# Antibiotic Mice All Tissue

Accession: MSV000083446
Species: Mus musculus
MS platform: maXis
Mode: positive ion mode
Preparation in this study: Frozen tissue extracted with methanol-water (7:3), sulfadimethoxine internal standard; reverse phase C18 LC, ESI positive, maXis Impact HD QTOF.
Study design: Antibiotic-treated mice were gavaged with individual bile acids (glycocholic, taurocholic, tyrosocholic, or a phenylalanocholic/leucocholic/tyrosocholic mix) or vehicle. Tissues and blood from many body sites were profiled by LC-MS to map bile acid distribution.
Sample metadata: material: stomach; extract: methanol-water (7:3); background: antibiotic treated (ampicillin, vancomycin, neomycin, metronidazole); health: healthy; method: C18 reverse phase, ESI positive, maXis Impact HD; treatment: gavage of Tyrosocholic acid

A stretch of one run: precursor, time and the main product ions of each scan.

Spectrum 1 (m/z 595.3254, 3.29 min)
129.104	0.134
147.077	0.122
156.077	0.254
159.116	0.110
169.089	0.104
185.096	0.098
185.164	1.000
187.106	0.211
201.125	0.132
203.101	0.197
213.157	0.518
244.129	0.122
258.154	0.097
268.127	0.154
279.135	0.136
370.214	0.143
413.257	0.106
502.762	0.186
503.263	0.133
593.286	0.177
593.341	0.136
595.329	0.191

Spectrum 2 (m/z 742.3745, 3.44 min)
110.071	0.313
126.056	0.142
129.101	0.153
147.075	0.169
156.076	0.782
187.105	0.163
215.134	0.138
226.118	0.173
244.130	0.151
269.156	0.229
272.153	0.167
316.149	0.126
343.196	0.154
350.085	0.130
384.187	0.183
430.198	0.126
471.234	0.153
472.223	0.110
474.221	0.126
475.217	0.135
588.301	0.129
742.367	1.000

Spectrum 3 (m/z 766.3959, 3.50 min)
101.073	0.090
187.105	0.096
214.119	0.241
255.148	0.100
314.181	0.121
342.176	0.538
396.223	0.113
407.201	0.124
413.245	0.417
424.218	0.107
429.208	0.207
441.247	0.649
442.247	0.189
483.268	0.132
500.280	0.103
510.271	0.118
511.257	0.106
528.280	1.000
529.277	0.381
763.393	0.154
764.358	0.146
766.392	0.476

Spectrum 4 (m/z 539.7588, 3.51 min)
102.058	0.196
129.102	0.625
130.048	0.163
147.073	0.214
173.094	0.169
173.124	0.161
187.111	0.148
189.088	0.208
201.122	1.000
214.127	0.160
215.134	0.155
217.087	0.244
217.116	0.216
228.173	0.131
229.116	0.359
229.150	0.128
230.114	0.164
240.131	0.153
272.162	0.136
313.185	0.148
404.211	0.302
445.188	0.178

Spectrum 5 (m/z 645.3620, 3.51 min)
147.077	0.365
201.122	0.145
214.119	0.162
215.142	0.158
228.130	0.169
229.116	0.278
243.141	0.166
270.179	0.386
286.136	0.322
303.165	0.166
342.200	0.192
385.208	1.000
386.212	0.260
399.224	0.647
416.249	0.370
430.148	0.219
456.249	0.432
470.295	0.517
471.308	0.145
498.291	0.877
499.292	0.280
569.330	0.282

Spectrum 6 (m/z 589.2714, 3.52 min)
86.095	0.104
129.101	0.060
147.077	0.091
157.134	1.000
158.137	0.119
185.128	0.877
185.164	0.110
186.131	0.153
186.170	0.041
187.108	0.053
187.142	0.049
201.125	0.085
213.160	0.042
215.134	0.059
229.154	0.052
231.098	0.046
239.178	0.074
284.197	0.071
497.210	0.045
587.345	0.072
589.277	0.072

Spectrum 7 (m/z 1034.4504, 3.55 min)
301.098	0.115
374.113	0.090
430.141	0.116
488.231	0.065
545.168	0.229
546.178	0.095
614.185	0.078
632.197	0.218
697.234	0.237
715.237	0.269
716.242	0.103
717.232	0.080
733.257	0.083
734.248	0.084
760.272	0.068
786.278	1.000
787.281	0.277
788.280	0.141
804.284	0.341
805.303	0.098
917.366	0.305
918.369	0.139

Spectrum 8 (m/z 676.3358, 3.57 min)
102.052	0.234
106.048	0.587
129.099	0.233
183.149	0.222
185.094	0.214
187.071	0.272
203.100	1.000
215.140	0.215
217.082	0.517
231.096	0.986
258.099	0.188
258.143	0.225
313.182	0.282
346.121	0.193
416.198	0.312
443.215	0.193
456.707	0.245
464.718	0.700
465.224	0.313
507.266	0.234
507.766	0.267
656.360	0.236

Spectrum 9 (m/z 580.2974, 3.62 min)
102.056	0.282
129.101	0.454
132.101	0.400
141.066	0.268
155.082	0.281
159.077	0.463
187.071	1.000
201.089	0.434
215.139	0.373
226.156	0.478
229.152	0.350
243.130	0.500
256.091	0.375
274.106	0.468
330.131	0.568
339.130	0.412
357.138	0.984
375.150	0.396
470.221	0.377
488.234	0.281
541.263	0.411
580.302	0.254

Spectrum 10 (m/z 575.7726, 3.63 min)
102.053	0.075
129.103	0.076
173.091	0.163
187.073	0.080
187.105	1.000
188.110	0.071
197.128	0.113
199.181	0.065
201.094	0.081
201.123	0.088
215.138	0.087
227.101	0.083
229.150	0.099
230.113	0.107
242.150	0.110
243.133	0.070
244.130	0.142
258.109	0.115
272.164	0.077
405.200	0.067
433.197	0.092
434.198	0.084

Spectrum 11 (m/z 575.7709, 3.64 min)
129.104	0.097
155.083	0.155
156.075	0.131
157.097	0.092
187.108	1.000
188.106	0.150
200.139	0.170
201.084	0.139
201.125	0.169
226.116	0.138
229.121	0.171
229.152	0.133
244.129	0.871
255.145	0.091
258.103	0.110
263.144	0.125
286.133	0.103
296.134	0.111
298.119	0.104
343.195	0.092
385.211	0.103
433.196	0.161

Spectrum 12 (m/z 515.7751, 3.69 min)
110.071	0.056
120.079	0.059
129.103	0.075
201.123	0.063
215.140	0.049
227.103	0.045
229.119	0.070
258.146	0.050
263.138	1.000
264.139	0.165
370.219	0.071
428.252	0.046
469.279	0.066

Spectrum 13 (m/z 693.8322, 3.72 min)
110.070	0.174
129.104	0.121
147.076	0.079
156.075	1.000
157.079	0.131
157.100	0.077
215.136	0.202
217.123	0.089
229.152	0.096
255.143	0.202
261.126	0.080
296.133	0.232
326.209	0.270
405.204	0.309
423.238	0.320
433.192	0.597
434.207	0.160
447.206	0.081
465.188	0.098
671.338	0.077
691.349	0.124
693.835	0.847

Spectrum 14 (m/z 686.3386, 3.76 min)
86.096	0.049
129.102	0.106
183.149	0.179
211.145	0.183
232.128	0.138
324.229	0.042
439.256	0.060
505.233	0.040
514.240	0.053
563.768	0.063
570.778	0.077
571.276	0.042
606.313	0.047
606.815	0.042
620.312	0.085
620.813	0.054
629.797	0.192
630.297	0.115
630.803	0.060
683.371	0.044
684.393	0.081
686.339	1.000

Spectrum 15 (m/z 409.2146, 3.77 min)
84.082	0.305
110.071	0.835
120.079	0.483
129.103	1.000
136.074	0.287
141.103	0.182
143.119	0.156
147.110	0.148
156.077	0.888
183.153	0.171
186.126	0.228
199.105	0.166
208.116	0.145
213.087	0.145
227.107	0.145
231.114	0.152
235.118	0.174
242.148	0.149
243.136	0.161
258.102	0.148
275.128	0.312
285.197	0.159

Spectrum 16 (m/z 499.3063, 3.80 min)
84.080	0.076
102.053	0.045
110.072	0.045
120.082	0.071
129.101	0.245
136.075	0.081
143.116	0.055
156.078	0.074
169.133	0.452
175.108	0.063
183.149	0.051
197.128	0.524
198.130	0.070
201.122	0.056
215.139	0.207
226.159	0.066
228.132	0.044
229.151	0.050
240.135	0.051
272.160	1.000
273.162	0.147
467.262	0.083

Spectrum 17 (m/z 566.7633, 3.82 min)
86.095	0.585
110.071	0.382
129.101	0.854
136.074	0.362
156.074	0.298
183.112	0.350
185.164	1.000
187.108	0.292
199.104	0.311
200.137	0.603
201.127	0.275
213.158	0.783
217.080	0.435
226.153	0.355
227.100	0.673
228.136	0.467
229.150	0.335
235.117	0.284
244.129	0.294
245.074	0.716
390.163	0.359
520.280	0.472

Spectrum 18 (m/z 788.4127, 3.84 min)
186.082	0.064
187.105	0.066
200.099	0.088
203.107	0.092
229.159	0.088
245.108	0.127
253.133	0.098
262.121	0.168
300.192	0.092
316.116	0.066
415.224	0.093
512.178	0.064
513.308	0.166
570.315	0.075
621.281	0.089
657.850	0.106
725.401	0.070
785.378	0.084
785.925	0.066
786.375	0.076
786.423	0.135
788.421	1.000

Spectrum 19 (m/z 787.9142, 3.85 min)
159.091	0.151
183.146	0.178
185.166	0.293
187.106	0.194
201.120	0.138
211.142	0.135
213.161	0.234
215.139	0.178
229.153	0.145
245.118	0.134
404.203	0.146
445.229	0.137
470.218	0.137
513.306	0.663
514.299	0.249
515.259	0.137
584.338	0.342
585.331	0.224
657.323	0.135
785.419	0.282
786.392	0.239
787.913	1.000

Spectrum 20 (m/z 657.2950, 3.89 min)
120.080	0.120
129.102	0.193
147.077	0.122
159.090	0.122
169.097	0.336
215.138	0.160
217.084	0.201
229.158	0.134
240.171	0.172
268.165	0.870
269.167	0.114
277.119	0.163
356.158	0.120
383.230	0.561
384.227	0.138
401.184	0.173
427.201	0.315
445.210	0.342
516.284	0.220
526.269	0.157
544.280	1.000
545.283	0.184

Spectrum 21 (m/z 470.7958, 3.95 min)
84.080	0.052
86.095	0.051
120.078	0.066
129.100	0.089
136.074	0.064
169.135	0.044
177.053	0.081
183.111	0.055
183.150	0.052
185.085	0.040
185.162	0.047
201.122	0.060
204.099	0.040
215.135	1.000
216.140	0.131
221.118	0.044
229.151	0.544
230.153	0.069
234.109	0.045
242.145	0.044
428.255	0.049
468.245	0.057

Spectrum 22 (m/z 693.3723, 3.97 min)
86.092	0.047
129.101	0.042
159.079	0.055
229.156	0.050
243.126	0.051
247.110	1.000
248.115	0.155
249.107	0.068
272.158	0.141
385.248	0.061
626.350	0.044

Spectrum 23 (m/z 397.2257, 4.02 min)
84.077	0.108
86.094	0.128
110.068	0.106
120.077	0.655
129.100	0.448
130.107	0.115
136.070	0.098
143.115	0.320
171.111	0.199
173.124	1.000
174.128	0.104
185.084	0.167
201.119	0.244
209.093	0.121
226.111	0.227
233.160	0.123
244.125	0.332
255.144	0.129
261.159	0.147
304.173	0.108
373.181	0.107
391.197	0.119

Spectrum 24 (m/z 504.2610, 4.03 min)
84.083	0.167
86.098	0.197
102.056	0.214
110.072	0.272
120.082	0.260
129.103	1.000
132.102	0.754
155.083	0.562
167.094	0.238
178.061	0.244
195.088	0.861
197.128	0.168
198.121	0.169
203.141	0.380
213.092	0.176
215.140	0.504
226.117	0.673
244.128	0.179
308.172	0.308
344.144	0.198
357.211	0.808
423.200	0.213

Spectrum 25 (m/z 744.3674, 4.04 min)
129.097	0.074
159.083	0.072
247.110	0.955
248.118	0.202
260.085	0.162
283.177	0.337
331.121	0.196
374.163	0.067
384.139	0.075
402.162	0.630
403.158	0.095
404.158	0.065
487.248	0.083
515.244	0.320
516.233	0.145
529.280	1.000
530.285	0.371
531.290	0.129
614.323	0.181
626.362	0.067
628.339	0.160
729.349	0.068

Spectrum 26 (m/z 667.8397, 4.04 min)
86.093	0.083
132.106	0.080
143.115	0.090
155.078	0.122
172.110	0.078
173.129	0.096
186.084	0.125
198.121	0.116
199.103	0.087
203.138	0.203
213.160	0.097
215.139	0.113
226.115	0.325
229.146	0.185
261.152	0.093
284.135	0.092
343.191	0.096
357.209	1.000
358.211	0.371
403.193	0.098
404.198	0.079
622.031	0.216

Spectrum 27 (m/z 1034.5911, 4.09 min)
462.265	0.189
463.270	0.062
480.276	1.000
481.279	0.321
482.279	0.097
498.286	0.212
499.291	0.065
516.298	0.072
1031.588	0.059
1032.589	0.041

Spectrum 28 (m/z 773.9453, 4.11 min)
462.267	0.197
463.271	0.057
480.277	1.000
481.281	0.293
482.278	0.085
498.287	0.227
499.291	0.070
516.298	0.081

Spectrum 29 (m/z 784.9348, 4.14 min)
337.254	0.059
355.263	0.066
462.264	0.230
463.273	0.090
480.279	1.000
481.276	0.323
482.276	0.067
498.288	0.229
499.285	0.083
516.299	0.094
517.288	0.047
533.323	0.058
538.282	0.588
539.286	0.114

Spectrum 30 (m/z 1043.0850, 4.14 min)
462.260	0.112
462.295	0.057
480.277	1.000
481.284	0.228
482.276	0.139
498.292	0.367
499.295	0.097
500.247	0.050
516.247	0.057
516.298	0.281
517.302	0.128
518.309	0.043
529.343	0.054
532.298	0.054
533.331	0.079
538.290	0.470
539.284	0.159
546.335	0.051
1031.596	0.663
1032.608	0.366
1033.599	0.247
1034.587	0.108

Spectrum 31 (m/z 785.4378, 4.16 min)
337.253	0.063
355.264	0.049
462.268	0.290
463.280	0.045
480.277	1.000
481.283	0.353
482.281	0.185
483.279	0.053
498.289	0.360
499.289	0.085
516.300	0.093
517.298	0.045
520.264	0.041
521.271	0.045
538.280	0.636
539.285	0.202
540.286	0.072

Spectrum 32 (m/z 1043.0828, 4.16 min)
462.269	0.168
480.205	0.044
480.276	1.000
481.277	0.356
482.284	0.119
498.287	0.405
499.291	0.124
516.295	0.376
517.314	0.111
529.275	0.043
533.317	0.045
535.330	0.050
537.180	0.042
538.279	0.436
539.285	0.108
540.276	0.070
978.248	0.048
1031.600	0.571
1032.592	0.276
1033.603	0.225
1034.598	0.044
1035.612	0.068

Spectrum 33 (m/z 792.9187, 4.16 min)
126.023	0.105
148.002	0.060
171.119	0.061
227.137	0.052
337.183	0.050
337.237	0.067
338.264	0.062
357.208	0.056
450.263	0.098
462.262	0.229
463.263	0.085
464.274	0.106
480.280	1.000
481.283	0.538
482.254	0.062
483.278	0.078
498.285	0.264
516.295	0.057
538.284	0.141
682.858	0.054
732.394	0.056
789.439	0.082

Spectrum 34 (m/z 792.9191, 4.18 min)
126.023	0.073
138.052	0.043
205.106	0.042
229.123	0.104
337.236	0.115
355.257	0.096
462.260	0.179
463.273	0.079
480.277	1.000
481.272	0.263
482.272	0.058
498.279	0.099
538.286	0.068
784.365	0.043

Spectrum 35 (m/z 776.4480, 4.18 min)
126.022	0.062
462.267	0.243
463.270	0.073
480.276	1.000
481.280	0.305
482.277	0.097
498.288	0.234
499.291	0.065
516.296	0.071

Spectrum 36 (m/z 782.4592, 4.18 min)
462.263	0.143
463.256	0.051
464.263	0.046
480.278	1.000
481.284	0.240
482.282	0.073
483.273	0.041
498.288	0.239
499.289	0.056
500.304	0.043
516.291	0.158
517.296	0.051
538.280	0.391
539.278	0.123

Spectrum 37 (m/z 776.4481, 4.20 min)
126.021	0.071
462.265	0.254
463.268	0.070
480.274	1.000
481.278	0.333
482.275	0.099
498.284	0.219
499.287	0.075
516.294	0.073

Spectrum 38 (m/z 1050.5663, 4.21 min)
355.263	0.061
452.274	0.057
462.268	0.208
464.264	0.073
480.279	1.000
481.276	0.287
482.273	0.066
498.288	0.399
499.285	0.184
516.301	0.313
517.304	0.056
533.279	0.081
533.320	0.172
538.278	0.298
539.286	0.145
540.324	0.057
802.878	0.049
1031.592	0.331
1032.595	0.208
1033.601	0.109
1034.516	0.052
1034.568	0.049

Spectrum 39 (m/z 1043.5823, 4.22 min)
462.266	0.086
480.279	1.000
481.277	0.239
482.278	0.151
498.288	0.284
499.292	0.046
516.302	0.228
517.298	0.103
533.326	0.106
538.229	0.060
538.283	0.260
539.284	0.158
540.278	0.050
1031.588	0.356
1032.615	0.183
1033.602	0.103
1034.590	0.082

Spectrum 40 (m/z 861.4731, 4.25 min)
126.021	0.118
136.066	0.054
145.053	0.060
150.055	0.054
173.128	0.064
200.140	0.054
204.087	0.075
238.134	0.054
355.254	0.052
462.266	0.257
463.276	0.050
478.271	0.118
480.276	1.000
481.276	0.435
482.282	0.088
483.265	0.054
484.288	0.062
498.292	0.229
499.289	0.169
516.294	0.250
538.292	0.049
720.257	0.056

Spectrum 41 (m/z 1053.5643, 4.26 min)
233.118	0.067
462.228	0.069
462.260	0.116
480.165	0.074
480.283	1.000
481.275	0.329
482.277	0.223
483.277	0.104
498.295	0.274
499.292	0.066
514.293	0.066
516.291	0.217
517.311	0.078
518.295	0.105
532.292	0.118
538.275	0.511
539.292	0.163
540.294	0.079
1031.592	0.136
1032.614	0.126
1033.604	0.136
1053.549	0.100

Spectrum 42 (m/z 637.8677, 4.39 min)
123.049	0.054
129.101	0.106
171.151	0.058
199.145	0.095
199.180	0.552
200.183	0.054
227.175	1.000
228.177	0.147
229.156	0.070
263.138	0.067
312.226	0.070
326.245	0.581
327.251	0.116
362.207	0.064
375.208	0.049
387.203	0.043
397.315	0.078
425.311	0.116
475.285	0.060
560.375	0.049
588.369	0.062
590.314	0.056

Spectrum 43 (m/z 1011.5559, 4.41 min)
126.025	0.067
460.248	0.085
462.239	0.062
462.281	0.107
478.283	0.244
479.226	0.045
479.276	0.053
480.249	0.138
480.301	0.185
481.264	0.083
481.303	0.077
496.285	1.000
497.290	0.261
498.266	0.237
498.294	0.265
499.264	0.066
499.305	0.071
518.273	0.050

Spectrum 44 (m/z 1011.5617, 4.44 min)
460.248	0.065
462.261	0.127
463.273	0.042
464.248	0.051
464.291	0.045
478.257	0.120
479.258	0.050
480.276	0.226
481.280	0.054
496.273	1.000
497.278	0.278
498.212	0.049
498.287	0.994
499.290	0.221
500.295	0.072
512.273	0.055
514.286	0.191
516.304	0.112
518.298	0.053
520.273	0.084
991.529	0.044
993.569	0.066

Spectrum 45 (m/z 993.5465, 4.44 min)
104.054	0.094
126.019	0.103
208.057	0.105
229.124	0.079
244.131	0.155
314.128	0.084
380.295	0.080
460.250	0.259
461.256	0.133
462.270	0.533
463.267	0.124
464.284	0.567
465.281	0.229
478.267	0.515
479.263	0.102
480.279	0.586
481.274	0.140
496.272	0.861
497.273	0.229
498.289	1.000
499.288	0.260
500.306	0.101

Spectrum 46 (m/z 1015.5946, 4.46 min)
337.252	0.076
462.267	1.000
463.270	0.289
464.277	0.224
465.284	0.060
478.260	0.049
480.278	0.758
481.281	0.228
482.284	0.084
498.290	0.733
499.293	0.208
500.293	0.072
516.300	0.402
517.304	0.115
1015.602	0.052

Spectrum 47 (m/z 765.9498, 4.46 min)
337.255	0.108
462.270	1.000
463.273	0.291
464.278	0.209
465.287	0.054
480.280	0.727
481.282	0.210
482.286	0.088
498.291	0.667
499.296	0.195
500.295	0.065
516.303	0.381
517.305	0.111

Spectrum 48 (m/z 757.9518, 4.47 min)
247.112	0.057
263.106	0.059
337.247	0.154
338.249	0.056
462.268	0.939
463.261	0.286
464.277	1.000
465.286	0.251
466.274	0.140
480.229	0.107
480.285	0.452
481.282	0.216
482.299	0.373
483.292	0.168
498.208	0.054
498.288	0.599
499.297	0.121
500.303	0.103
502.274	0.054
516.304	0.175
517.296	0.080
518.309	0.053

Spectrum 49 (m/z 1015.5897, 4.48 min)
337.250	0.127
462.266	1.000
463.269	0.256
464.285	0.122
480.275	0.685
481.281	0.270
482.289	0.118
498.287	0.769
499.294	0.148
500.301	0.079
516.294	0.357
517.298	0.142
1015.593	0.051

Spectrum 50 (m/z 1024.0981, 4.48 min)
462.271	0.331
463.268	0.080
464.281	0.080
480.281	0.354
481.280	0.178
482.273	0.054
498.293	0.985
499.295	0.390
500.302	0.087
501.270	0.042
516.300	1.000
517.299	0.408
518.298	0.087
850.082	0.040
1013.588	0.076
1015.606	0.527
1016.398	0.045
1016.597	0.258
1017.439	0.047
1017.592	0.089
1018.591	0.094

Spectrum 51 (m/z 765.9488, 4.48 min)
337.249	0.088
462.268	1.000
463.273	0.296
464.279	0.161
480.278	0.575
481.279	0.160
482.284	0.088
498.288	0.596
499.292	0.140
500.274	0.058
516.302	0.304
517.307	0.103

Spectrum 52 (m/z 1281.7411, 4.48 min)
460.256	0.071
462.274	0.266
464.270	0.067
480.287	0.178
481.291	0.156
496.282	0.082
498.283	0.336
516.283	0.180
517.271	0.100
517.307	0.126
519.309	0.091
538.279	0.062
1015.618	0.157
1016.412	0.059
1016.598	0.149
1017.609	0.067
1031.390	0.082
1031.591	1.000
1032.516	0.076
1032.605	0.720
1033.599	0.351
1034.571	0.112

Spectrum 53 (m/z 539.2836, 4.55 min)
148.003	1.000
337.251	0.089
359.235	0.071
377.243	0.065
395.251	0.272
396.251	0.088
413.261	0.182
414.262	0.106
462.264	0.055
484.245	0.248
485.247	0.082
502.252	0.204

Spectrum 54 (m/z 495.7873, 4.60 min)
126.022	0.176
159.116	0.050
199.147	0.076
208.064	0.154
209.133	0.098
213.164	0.078
227.143	0.133
227.179	0.128
229.158	0.051
241.197	0.046
243.174	0.047
319.242	0.184
320.241	0.043
337.254	0.606
338.256	0.090
462.270	1.000
463.275	0.114
480.282	0.061

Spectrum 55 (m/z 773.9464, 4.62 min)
337.252	0.104
462.266	1.000
463.270	0.313
464.271	0.086
480.277	0.735
481.281	0.216
482.278	0.061
498.288	0.693
499.292	0.198
500.293	0.068
516.299	0.358
517.300	0.109

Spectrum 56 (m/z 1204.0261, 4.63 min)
462.272	0.306
463.264	0.058
480.281	0.141
481.265	0.083
498.289	0.309
499.292	0.187
500.295	0.117
516.299	0.349
517.278	0.086
518.300	0.051
522.301	0.048
831.471	0.051
1027.920	0.054
1031.593	1.000
1032.513	0.060
1032.594	0.670
1033.496	0.048
1033.603	0.173
1034.523	0.051
1034.596	0.103
1186.582	0.057

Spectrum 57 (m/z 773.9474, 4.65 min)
337.254	0.112
462.268	1.000
463.269	0.285
464.270	0.077
480.278	0.663
481.283	0.205
482.281	0.055
498.289	0.642
499.293	0.160
500.290	0.054
516.302	0.359
517.305	0.110

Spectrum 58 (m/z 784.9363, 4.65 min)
215.143	0.048
319.240	0.047
337.249	0.249
462.207	0.085
462.266	0.777
463.267	0.164
464.271	0.053
465.279	0.049
480.280	0.364
481.281	0.156
482.271	0.057
498.284	0.429
499.213	0.055
499.290	0.192
502.241	0.048
516.291	0.111
520.266	0.061
521.277	0.060
538.221	0.070
538.277	1.000
539.281	0.396
540.278	0.135

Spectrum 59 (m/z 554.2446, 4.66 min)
110.071	0.026
128.020	0.019
148.003	0.088
269.010	0.017
317.222	0.018
337.249	0.020
396.260	0.018
413.241	0.018
484.243	0.037
485.253	0.022
500.202	0.045
501.224	0.035
502.264	0.026
503.262	0.019
516.188	0.036
518.155	0.017
518.216	0.029
520.219	0.018
536.237	0.157
537.248	0.040
538.243	0.034
554.246	1.000

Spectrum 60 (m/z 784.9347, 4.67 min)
157.139	0.065
213.164	0.075
296.174	0.063
328.171	0.070
337.259	0.136
338.248	0.079
355.260	0.064
373.189	0.060
462.265	0.657
463.262	0.199
464.272	0.102
480.279	0.442
481.285	0.379
498.279	0.466
499.272	0.080
499.301	0.062
516.295	0.162
517.314	0.068
520.266	0.176
538.277	1.000
539.289	0.431
540.265	0.122

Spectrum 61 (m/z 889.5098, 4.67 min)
227.174	0.266
302.149	1.000
303.149	0.186
312.236	0.097
326.240	0.287
327.245	0.066
362.210	0.073
376.214	0.074
390.218	0.066
397.321	0.120
425.308	0.393
426.317	0.100
461.317	0.074
462.267	0.115
465.213	0.381
466.216	0.154
475.288	0.146
489.304	0.267
560.386	0.119
588.372	0.391
589.383	0.127
889.518	0.112

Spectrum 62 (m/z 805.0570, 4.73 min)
86.097	0.066
120.076	0.084
153.102	0.058
199.109	0.160
221.112	0.068
229.157	0.108
245.139	0.055
282.132	0.068
300.152	0.067
318.164	1.000
319.161	0.244
337.249	0.052
462.252	0.080
463.264	0.101
465.226	0.148
466.222	0.052
480.262	0.127
498.282	0.053
499.283	0.054
539.292	0.050
554.248	0.061
623.290	0.068

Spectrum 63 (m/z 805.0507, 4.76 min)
102.057	0.050
120.081	0.118
171.111	0.076
181.096	0.043
199.106	0.300
221.121	0.052
229.156	0.109
263.139	0.042
282.148	0.086
300.157	0.113
318.166	1.000
319.174	0.190
462.264	0.114
465.239	0.132
466.239	0.057
480.279	0.067
498.290	0.063
552.270	0.050
